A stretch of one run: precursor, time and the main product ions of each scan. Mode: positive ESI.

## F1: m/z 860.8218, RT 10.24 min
563.501 , 999;
601.517 , 836;
561.486 , 822;
587.502 , 663;
575.502 , 643;
843.743 , 308;
589.517 , 244;
573.488 , 175;
603.532 , 134;
577.517 , 116

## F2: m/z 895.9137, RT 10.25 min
881.759 , 999;
601.520 , 122;
563.505 , 115;
551.502 , 82;
561.488 , 81;
575.504 , 79;
599.502 , 71;
587.503 , 68;
860.769 , 43;
88.113 , 41

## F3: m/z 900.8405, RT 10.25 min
883.764 , 999;
601.510 , 907;
603.525 , 877;
602.521 , 736;
600.505 , 683;
605.539 , 400;
604.537 , 359;
599.500 , 325;
627.525 , 293;
577.511 , 234

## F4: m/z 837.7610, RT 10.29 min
549.487 , 999;
523.472 , 704;
577.519 , 662;
551.504 , 302;
837.761 , 271;
521.457 , 90;
605.552 , 71;
239.236 , 40;
265.253 , 33;
211.205 , 28

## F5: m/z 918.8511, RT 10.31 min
918.846 , 999;
891.777 , 212;
88.113 , 180;
614.895 , 110;
886.791 , 86;
613.891 , 81;
589.520 , 42;
599.502 , 25;
587.498 , 20;
601.511 , 20

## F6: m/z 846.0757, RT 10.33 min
827.705 , 999;
369.348 , 637;
831.737 , 316;
575.502 , 238;
549.489 , 189;
688.605 , 189;
551.503 , 182;
577.524 , 78;
573.484 , 39;
827.782 , 37

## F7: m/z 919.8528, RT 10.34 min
879.742 , 999;
919.850 , 888;
614.896 , 880;
615.899 , 761;
889.797 , 444;
613.891 , 360;
88.113 , 162;
616.901 , 32;
623.496 , 20

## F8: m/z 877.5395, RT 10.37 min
578.515 , 999;
577.510 , 983;
603.525 , 905;
604.528 , 801;
579.524 , 774;
580.528 , 589;
576.506 , 521;
602.522 , 476;
860.772 , 301;
810.758 , 217

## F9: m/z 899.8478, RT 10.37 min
578.521 , 999;
603.530 , 856;
577.514 , 779;
877.799 , 681;
601.519 , 607;
604.531 , 521;
579.528 , 491;
580.532 , 420;
602.524 , 367;
576.509 , 313

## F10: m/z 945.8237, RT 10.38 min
905.760 , 999;
88.113 , 165;
623.504 , 44;
625.516 , 25;
601.518 , 25;
89.116 , 22

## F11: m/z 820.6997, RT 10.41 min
369.352 , 999;
820.697 , 320;
714.618 , 124;
161.132 , 44;
243.209 , 40;
147.116 , 37;
287.272 , 36;
259.242 , 28;
215.179 , 24;
175.148 , 24

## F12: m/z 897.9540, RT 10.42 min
563.503 , 999;
836.770 , 792;
537.486 , 715;
577.519 , 692;
872.773 , 266;
551.503 , 232;
871.762 , 201;
549.488 , 174;
575.509 , 156;
591.533 , 117

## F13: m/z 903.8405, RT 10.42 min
603.530 , 999;
601.518 , 581;
604.532 , 559;
605.542 , 460;
602.521 , 370;
606.545 , 341;
886.787 , 327;
599.504 , 148;
577.518 , 87;
627.538 , 83

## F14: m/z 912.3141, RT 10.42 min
903.814 , 999;
894.864 , 887;
604.533 , 722;
603.529 , 671;
912.318 , 615;
591.534 , 542;
605.542 , 510;
602.521 , 405;
606.546 , 392;
886.784 , 262

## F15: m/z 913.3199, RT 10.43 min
913.323 , 999;
895.868 , 606;
894.868 , 551;
591.537 , 493;
609.867 , 294;
608.861 , 276;
592.541 , 245;
610.874 , 238;
614.624 , 165;
903.815 , 163

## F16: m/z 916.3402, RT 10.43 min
916.341 , 999;
611.880 , 347;
612.887 , 316;
913.808 , 233;
913.325 , 122;
613.891 , 120;
895.869 , 102;
912.803 , 73;
610.874 , 69;
592.539 , 47

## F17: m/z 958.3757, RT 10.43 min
921.732 , 999;
916.344 , 314;
922.297 , 206;
611.875 , 134;
612.888 , 102;
916.816 , 77;
88.113 , 63;
958.372 , 45;
613.896 , 43;
921.842 , 42

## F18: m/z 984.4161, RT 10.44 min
970.883 , 999;
921.727 , 194;
958.871 , 130;
970.780 , 69;
102.128 , 67;
958.782 , 59;
916.344 , 54;
922.303 , 32

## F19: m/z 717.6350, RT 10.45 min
589.521 , 999;
371.357 , 489;
563.503 , 475;
370.354 , 411;
372.367 , 157;
369.354 , 134;
184.074 , 27;
700.592 , 26;
135.117 , 25;
147.117 , 23

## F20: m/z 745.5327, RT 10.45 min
589.517 , 999;
371.357 , 686;
370.355 , 623;
717.629 , 507;
563.504 , 453;
369.351 , 315;
372.361 , 279;
317.182 , 138;
377.194 , 42;
161.133 , 37

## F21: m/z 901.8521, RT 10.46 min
602.522 , 999;
604.537 , 858;
884.778 , 687;
601.519 , 612;
603.535 , 536;
578.523 , 484;
600.507 , 443;
628.539 , 414;
577.520 , 334;
599.504 , 247

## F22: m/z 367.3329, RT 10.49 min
88.113 , 999;
89.116 , 324;
367.334 , 163;
227.177 , 34;
241.195 , 22;
145.102 , 20

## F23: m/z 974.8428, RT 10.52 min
931.771 , 999;
926.815 , 220;
116.143 , 150;
967.841 , 77;
605.552 , 63;
627.532 , 63;
882.759 , 52;
577.521 , 48;
909.781 , 45;
967.732 , 40

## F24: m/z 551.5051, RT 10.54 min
369.353 , 999;
551.501 , 873;
371.360 , 492;
161.131 , 42;
147.117 , 38;
243.215 , 36;
215.179 , 34;
386.373 , 29;
175.148 , 28;
259.245 , 27

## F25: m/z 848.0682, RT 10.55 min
551.504 , 999;
824.773 , 645;
523.470 , 152;
579.532 , 110;
695.571 , 70

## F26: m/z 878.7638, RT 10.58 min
579.524 , 999;
578.521 , 907;
605.540 , 805;
604.538 , 714;
577.515 , 551;
603.534 , 237;
576.507 , 216;
581.541 , 196;
580.537 , 185;
861.783 , 119

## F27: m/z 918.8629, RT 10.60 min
881.760 , 999;
59.063 , 76;
613.897 , 63;
899.893 , 44;
618.555 , 34;
614.899 , 28;
603.535 , 22

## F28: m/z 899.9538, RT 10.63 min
838.787 , 999;
565.519 , 812;
551.504 , 380;
537.484 , 275;
579.536 , 200;
593.553 , 44;
671.580 , 39;
601.522 , 32;
602.527 , 31;
600.506 , 26

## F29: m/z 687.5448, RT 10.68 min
687.550 , 999;
649.590 , 865;
369.352 , 247;
664.460 , 70;
361.306 , 56;
373.313 , 43;
647.544 , 35;
664.610 , 26;
608.395 , 21;
552.324 , 19

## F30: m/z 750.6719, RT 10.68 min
687.545 , 999;
649.592 , 401;
369.352 , 144;
750.676 , 118;
102.092 , 70;
88.114 , 42;
664.460 , 39;
664.604 , 31

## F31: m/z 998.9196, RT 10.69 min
687.549 , 999;
998.908 , 935;
750.557 , 895;
649.594 , 440;
750.675 , 231;
369.355 , 208;
88.112 , 121;
687.693 , 37;
664.593 , 30;
664.461 , 26

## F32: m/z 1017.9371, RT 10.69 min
1017.937 , 999;
369.351 , 500;
998.912 , 173;
687.547 , 82;
750.558 , 73;
649.590 , 51;
998.824 , 33;
750.675 , 19;
647.576 , 16

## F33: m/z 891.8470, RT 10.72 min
592.537 , 999;
591.535 , 928;
604.537 , 549;
603.535 , 501;
618.554 , 309;
617.551 , 264;
590.522 , 253;
578.522 , 245;
577.518 , 235;
589.519 , 231

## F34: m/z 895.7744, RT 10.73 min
895.780 , 999;
891.821 , 618;
592.537 , 220;
591.528 , 130;
604.534 , 126;
618.556 , 61;
578.523 , 50;
590.525 , 47;
603.536 , 45;
594.554 , 41

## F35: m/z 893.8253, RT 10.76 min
893.825 , 999;
579.535 , 971;
551.504 , 592;
852.802 , 145;
607.567 , 48;
59.063 , 43;
594.555 , 39;
620.567 , 29;
578.527 , 28;
593.549 , 26

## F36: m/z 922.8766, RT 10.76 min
893.827 , 999;
922.873 , 837;
579.533 , 154;
88.113 , 115;
551.503 , 71;
594.553 , 52;
620.570 , 42;
606.556 , 37;
605.552 , 35;
578.526 , 35

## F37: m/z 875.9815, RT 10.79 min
369.352 , 999;
603.532 , 587;
718.650 , 312;
577.520 , 287;
576.507 , 283;
602.524 , 272;
578.523 , 216;
575.499 , 159;
601.518 , 130;
397.382 , 126

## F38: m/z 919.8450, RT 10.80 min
605.552 , 999;
577.520 , 918;
579.535 , 909;
919.846 , 830;
878.817 , 143;
59.063 , 59;
620.568 , 47;
265.253 , 29;
607.567 , 25;
604.542 , 23

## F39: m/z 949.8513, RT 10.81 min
925.764 , 999;
919.845 , 350;
605.547 , 80;
577.522 , 70;
579.536 , 66;
88.112 , 51;
620.567 , 23

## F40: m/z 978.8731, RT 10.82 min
974.909 , 999;
978.868 , 881;
949.867 , 213;
677.570 , 192;
605.550 , 161;
925.769 , 99;
679.585 , 91;
974.810 , 54;
873.779 , 41;
267.267 , 26

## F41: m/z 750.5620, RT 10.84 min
369.351 , 999;
383.367 , 852;
750.560 , 449;
680.637 , 273;
663.461 , 199;
668.622 , 43;
88.113 , 41;
607.408 , 31;
495.263 , 30;
381.354 , 29

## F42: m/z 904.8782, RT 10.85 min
605.550 , 999;
603.535 , 798;
607.566 , 215;
579.535 , 153;
631.566 , 109;
577.519 , 62;
575.504 , 50;
887.806 , 50;
901.948 , 22

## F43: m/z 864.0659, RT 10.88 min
673.591 , 999;
564.542 , 170;
369.352 , 170;
590.559 , 151;
563.538 , 86;
589.552 , 80;
846.796 , 45;
305.244 , 40;
578.521 , 32;
642.621 , 31

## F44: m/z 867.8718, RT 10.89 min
580.538 , 999;
579.534 , 633;
673.593 , 90;
863.830 , 41;
590.562 , 36;
564.545 , 35;
865.052 , 26;
253.252 , 21

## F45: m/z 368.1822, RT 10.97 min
88.112 , 999;
351.238 , 594;
89.116 , 434;
101.061 , 158;
90.119 , 68;
351.199 , 45;
217.143 , 43;
323.313 , 38;
199.966 , 38;
59.051 , 29

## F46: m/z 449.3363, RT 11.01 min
366.264 , 999;
59.062 , 589;
449.336 , 201;
279.094 , 91;
366.197 , 22

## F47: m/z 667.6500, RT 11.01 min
370.356 , 999;
369.352 , 698;
366.265 , 238;
449.341 , 106;
161.131 , 31;
147.115 , 29;
135.117 , 24

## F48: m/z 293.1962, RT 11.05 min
149.023 , 999;
275.216 , 508;
237.108 , 417;
195.110 , 358;
258.173 , 320;
128.951 , 315;
164.073 , 292;
172.987 , 290;
131.970 , 286;
88.115 , 274

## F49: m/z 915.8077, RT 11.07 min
383.367 , 999;
369.353 , 624;
682.651 , 425;
301.141 , 321;
579.538 , 258;
579.297 , 117;
665.457 , 77;
59.063 , 75;
898.827 , 72;
611.888 , 71

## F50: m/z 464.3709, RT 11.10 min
383.332 , 999;
301.142 , 505;
74.098 , 177;
380.281 , 123;
464.377 , 98;
383.146 , 33;
383.238 , 24;
383.277 , 23

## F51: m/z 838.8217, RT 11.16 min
671.572 , 999;
413.266 , 724;
369.351 , 520;
301.141 , 229;
370.355 , 228;
666.616 , 154;
691.414 , 126;
565.556 , 102;
691.632 , 48;
691.607 , 31

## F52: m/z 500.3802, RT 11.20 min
478.390 , 999;
397.382 , 296;
500.376 , 126;
412.282 , 86;
391.284 , 66;
395.266 , 60;
367.264 , 34;
478.246 , 31;
483.373 , 27;
175.131 , 24

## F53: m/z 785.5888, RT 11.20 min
478.391 , 999;
397.383 , 288;
785.598 , 224;
500.379 , 162;
184.069 , 92;
483.350 , 72;
412.288 , 62;
483.375 , 47;
395.262 , 47;
391.287 , 45

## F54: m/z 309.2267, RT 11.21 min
235.169 , 999;
179.109 , 316;
235.098 , 140;
226.993 , 103;
59.047 , 56;
111.055 , 36

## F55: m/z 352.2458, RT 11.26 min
74.098 , 999;
143.155 , 306;
149.024 , 228;
59.051 , 51;
115.076 , 45;
143.117 , 37;
313.161 , 33;
205.081 , 26;
87.044 , 26;
203.131 , 25

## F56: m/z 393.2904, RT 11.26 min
149.023 , 999;
150.026 , 714;
380.280 , 609;
151.028 , 459;
393.293 , 335;
352.355 , 210;
167.032 , 104;
279.158 , 101;
352.249 , 97;
168.036 , 97

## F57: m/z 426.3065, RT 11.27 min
149.022 , 999;
150.026 , 911;
380.279 , 816;
151.028 , 516;
393.294 , 441;
352.358 , 204;
426.300 , 202;
409.279 , 189;
167.032 , 156;
168.033 , 148

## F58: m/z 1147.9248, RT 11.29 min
1147.928 , 999;
960.900 , 381;
979.815 , 157;
1001.922 , 152;
661.615 , 96;
703.564 , 83;
631.470 , 69;
468.357 , 68;
603.537 , 67;
663.631 , 63

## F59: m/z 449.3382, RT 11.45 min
59.063 , 999;
149.023 , 472;
449.341 , 379;
313.158 , 112;
205.085 , 39;
226.988 , 26;
313.200 , 23

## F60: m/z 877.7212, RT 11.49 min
413.264 , 999;
578.519 , 985;
604.535 , 600;
577.516 , 579;
603.532 , 302;
877.710 , 239;
480.399 , 87;
480.264 , 68;
576.507 , 62;
580.536 , 55

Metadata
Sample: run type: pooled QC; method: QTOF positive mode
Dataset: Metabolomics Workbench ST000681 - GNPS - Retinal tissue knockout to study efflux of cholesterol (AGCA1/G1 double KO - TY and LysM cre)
